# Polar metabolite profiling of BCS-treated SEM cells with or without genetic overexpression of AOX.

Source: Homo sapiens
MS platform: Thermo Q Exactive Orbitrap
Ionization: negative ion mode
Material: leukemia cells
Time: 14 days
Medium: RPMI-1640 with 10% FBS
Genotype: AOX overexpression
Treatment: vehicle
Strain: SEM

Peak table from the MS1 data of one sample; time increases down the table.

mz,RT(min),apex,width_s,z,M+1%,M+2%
373.022,10.65,6.9e4,12,-,-,-
143.108,10.65,9.6e5,30,-,-,-
96.970,10.65,9.0e5,9,-,-,-
349.041,10.65,2.4e5,12,-,-,-
125.024,10.65,1.5e5,15,-,-,-
74.991,10.65,1.4e5,175,-,-,-
116.983,10.65,1.0e5,43,-,-,-
177.004,10.65,9.9e4,15,-,-,-
359.043,10.65,9.2e4,14,-,-,-
250.145,10.65,8.9e4,52,-,-,-
377.017,10.65,8.3e4,6,-,-,-
229.035,10.65,7.7e4,7,-,-,-
337.041,10.65,7.6e4,14,-,-,-
206.031,10.65,7.1e4,6,-,-,-
117.056,10.65,7.0e4,46,-,-,-
241.030,10.65,6.8e4,11,-,-,-
187.061,10.65,6.3e4,46,-,-,-
149.009,10.65,6.2e4,26,-,-,-
333.059,10.67,4.7e5,8,1,12,-
363.074,10.67,1.2e5,6,-,-,-
76.970,10.68,4.0e5,141,-,-,-
182.009,10.68,4.0e5,23,-,-,-
201.038,10.68,4.0e5,12,-,-,-
359.120,10.68,3.2e5,8,1,19,-
309.046,10.68,3.0e5,13,-,-,-
395.064,10.68,2.1e5,8,1,13,-
283.030,10.68,1.8e5,11,-,-,-
367.105,10.68,1.8e5,7,1,20,-
239.077,10.68,1.7e5,11,-,-,-
366.040,10.68,1.7e5,20,-,-,-
365.053,10.68,1.7e5,7,-,-,-
185.987,10.68,1.4e5,67,-,-,-
347.025,10.68,9.5e4,16,-,-,-
357.027,10.68,8.4e4,11,-,-,-
159.030,10.68,8.1e4,26,-,-,-
393.012,10.68,7.2e4,8,-,-,-
192.963,10.68,7.2e4,14,-,-,-
193.035,10.68,6.9e4,12,-,-,-
217.030,10.68,6.2e4,9,-,-,-
116.080,10.68,6.1e4,43,-,-,-
321.063,10.70,8.7e5,8,1,11,-
320.067,10.70,2.2e5,6,-,-,-
299.015,10.70,1.4e5,11,-,-,-
161.045,10.70,9.8e5,14,1,8,-
259.022,10.70,2.1e5,11,1,11,-
215.033,10.70,1.3e5,11,-,-,-
397.080,10.70,1.3e5,9,-,-,-
277.033,10.70,1.3e5,8,-,-,-
179.048,10.70,9.8e4,9,-,-,-
177.040,10.70,9.3e4,24,-,-,-
92.022,10.70,9.3e4,133,-,-,-
219.036,10.70,8.4e4,12,-,-,-
163.113,10.70,7.5e4,41,-,-,-
225.061,10.70,6.7e4,7,-,-,-
235.991,10.70,6.3e4,8,-,-,-
316.036,10.72,2.2e5,9,-,-,-
308.992,10.72,6.6e4,6,-,-,-
317.032,10.73,1.0e6,8,1,11,3
275.021,10.73,5.6e5,6,1,10,-
333.027,10.73,4.0e5,9,1,11,-
351.038,10.73,2.8e5,8,1,11,-
236.988,10.73,2.7e5,9,-,-,-
315.016,10.73,2.3e5,8,1,4,-
170.993,10.73,1.6e5,12,-,-,-
274.025,10.73,1.5e5,5,-,-,-
221.060,10.73,1.5e5,11,-,-,-
158.127,10.73,1.4e5,487,-,-,-
78.959,10.73,1.1e5,11,-,-,-
303.036,10.73,1.0e5,15,1,23,83
332.030,10.73,1.0e5,8,-,-,-
345.058,10.73,1.0e5,8,-,-,-
319.011,10.73,1.0e5,7,-,-,-
143.035,10.73,8.0e4,31,-,-,-
314.965,10.73,7.3e4,11,-,-,-
154.996,10.73,7.1e4,9,-,-,-
307.031,10.75,4.3e5,11,-,-,-
96.969,10.75,1.1e6,6,-,-,-
112.988,10.75,4.1e5,9,-,-,-
273.072,10.75,1.2e5,12,-,-,-
198.060,10.75,9.3e4,43,-,-,-
133.022,10.75,9.2e4,9,-,-,-
133.020,10.78,1.7e5,6,-,-,-
174.947,10.78,8.2e4,14,-,-,-
168.984,10.78,7.6e4,40,-,-,-
197.911,10.78,7.3e4,8,-,-,-
275.040,10.78,6.9e4,10,-,-,-
134.046,10.78,6.6e4,12,-,-,-
259.046,10.81,6.0e4,6,-,-,-
380.064,10.83,5.4e5,11,1,18,2
168.991,10.83,3.2e5,11,-,-,-
88.988,10.83,1.9e5,87,-,-,-
123.999,10.86,9.0e5,47,-,-,-
349.022,10.86,2.8e5,7,-,-,-
197.977,10.86,2.6e5,44,-,-,-
389.017,10.86,1.6e5,8,-,-,-
445.053,10.86,1.5e5,10,-,-,-
404.028,10.86,6.0e4,9,-,-,-
364.991,10.88,1.9e5,3,-,-,-
390.037,10.88,1.2e5,6,-,-,-
257.981,10.88,1.1e5,3,-,-,-
348.026,10.88,8.0e4,8,-,-,-
392.036,10.88,6.2e4,8,-,-,-
425.038,10.88,4.1e5,6,1,13,-
408.031,10.88,8.1e4,35,-,-,-
388.966,10.88,7.6e4,11,-,-,-
393.012,10.90,1.5e5,6,-,-,-
228.996,10.91,4.2e5,18,1,11,-
377.013,10.91,1.6e5,6,-,-,-
480.982,10.91,1.1e5,18,1,11,-
326.974,10.91,1.0e5,9,-,-,-
249.061,10.91,7.7e4,9,-,-,-
81.046,10.91,6.9e4,8,-,-,-
139.994,10.91,6.3e4,9,-,-,-
365.084,10.93,4.4e5,15,-,-,-
112.988,10.93,3.9e5,6,-,-,-
135.023,10.93,3.7e5,12,-,-,-
135.022,10.93,2.0e5,9,-,-,-
437.006,10.93,1.4e5,11,-,-,-
281.248,10.93,1.0e5,29,-,-,-
146.025,10.93,9.2e4,24,-,-,-
474.973,10.93,8.4e4,9,-,-,-
445.004,10.93,7.6e4,9,-,-,-
135.986,10.93,6.2e4,31,-,-,-
89.024,10.96,9.3e5,49,-,-,-
261.948,10.96,6.8e5,14,1,10,11
106.996,10.96,4.7e5,100,1,11,-
459.001,10.96,4.2e5,11,1,15,-
452.991,10.96,1.9e5,8,1,14,11
182.997,10.96,1.9e5,14,-,-,-
207.004,10.96,1.2e5,8,-,-,-
580.025,10.96,9.4e4,6,-,-,-
675.085,10.96,6.4e4,14,-,-,-
93.001,10.96,6.1e4,37,-,-,-
423.247,10.96,6.0e4,7,-,-,-
422.963,10.98,2.2e5,15,1,14,-
279.052,10.98,1.9e5,11,-,-,-
310.988,10.98,1.5e5,35,-,-,-
135.035,10.98,5.6e5,17,-,-,-
135.024,10.98,4.8e5,12,-,-,-
135.034,10.98,4.7e5,14,-,-,-
415.037,10.98,4.2e5,14,1,16,-
157.012,10.98,2.9e5,17,-,-,-
217.035,10.98,1.2e5,17,-,-,-
72.993,10.98,1.1e5,41,-,-,-
289.033,10.98,9.4e4,16,-,-,-
497.055,10.98,6.6e4,8,-,-,-
122.033,10.98,6.3e4,15,-,-,-
423.070,11.00,1.8e5,13,-,-,-
534.968,11.00,1.4e5,8,1,27,-
422.795,11.00,1.0e5,9,-,-,-
423.100,11.00,7.4e4,12,-,-,-
332.062,11.01,5.7e5,18,1,13,-
88.988,11.01,4.8e5,12,-,-,-
227.202,11.01,2.4e5,170,-,-,-
307.047,11.01,1.6e5,11,1,10,-
438.981,11.01,1.5e5,9,-,-,-
207.025,11.01,1.4e5,8,-,-,-
751.964,11.01,1.1e5,15,-,-,-
199.134,11.01,8.5e4,54,-,-,-
306.051,11.01,7.5e4,8,-,-,-
208.018,11.03,1.2e6,15,1,22,-
123.999,11.03,9.5e5,6,-,-,-
456.993,11.03,7.5e5,13,-,-,-
351.038,11.03,3.9e5,26,-,-,-
135.025,11.03,3.4e5,14,-,-,-
134.988,11.03,2.7e5,14,-,-,-
135.037,11.03,2.5e5,11,-,-,-
135.073,11.03,2.4e5,6,-,-,-
108.004,11.03,2.0e5,53,-,-,-
357.970,11.03,1.1e5,14,-,-,-
116.035,11.03,1.1e5,70,-,-,-
105.757,11.03,9.4e4,12,-,-,-
135.044,11.03,9.2e4,5,-,-,-
423.256,11.03,9.1e4,9,-,-,-
135.014,11.03,8.6e4,9,-,-,-
134.986,11.03,7.9e4,6,-,-,-
363.068,11.03,7.8e4,23,-,-,-
367.486,11.05,8.1e4,14,-,-,-
735.982,11.06,7.0e5,14,1,37,20
263.976,11.06,4.0e5,15,-,-,-
282.020,11.06,2.3e5,11,2,24,-
392.903,11.06,1.7e5,13,-,-,-
288.917,11.06,1.0e5,43,-,-,-
516.973,11.06,9.8e4,12,2,58,-
166.015,11.06,9.0e4,131,-,-,-
371.066,11.06,9.0e4,52,-,-,-
350.041,11.06,8.8e4,19,-,-,-
457.995,11.08,1.3e5,12,-,-,-
264.474,11.08,2.8e5,11,2,18,-
78.959,11.08,1.9e5,9,-,-,-
587.978,11.08,1.7e5,12,1,36,20
249.170,11.08,1.2e5,3,-,-,-
424.055,11.08,1.1e5,31,-,-,-
281.463,11.08,1.1e5,7,-,-,-
563.935,11.08,1.0e5,12,-,-,-
158.925,11.08,9.6e4,14,-,-,-
155.108,11.08,8.1e4,47,-,-,-
146.025,11.08,8.1e4,66,-,-,-
228.984,11.08,7.7e4,12,-,-,-
167.005,11.08,7.4e4,21,-,-,-
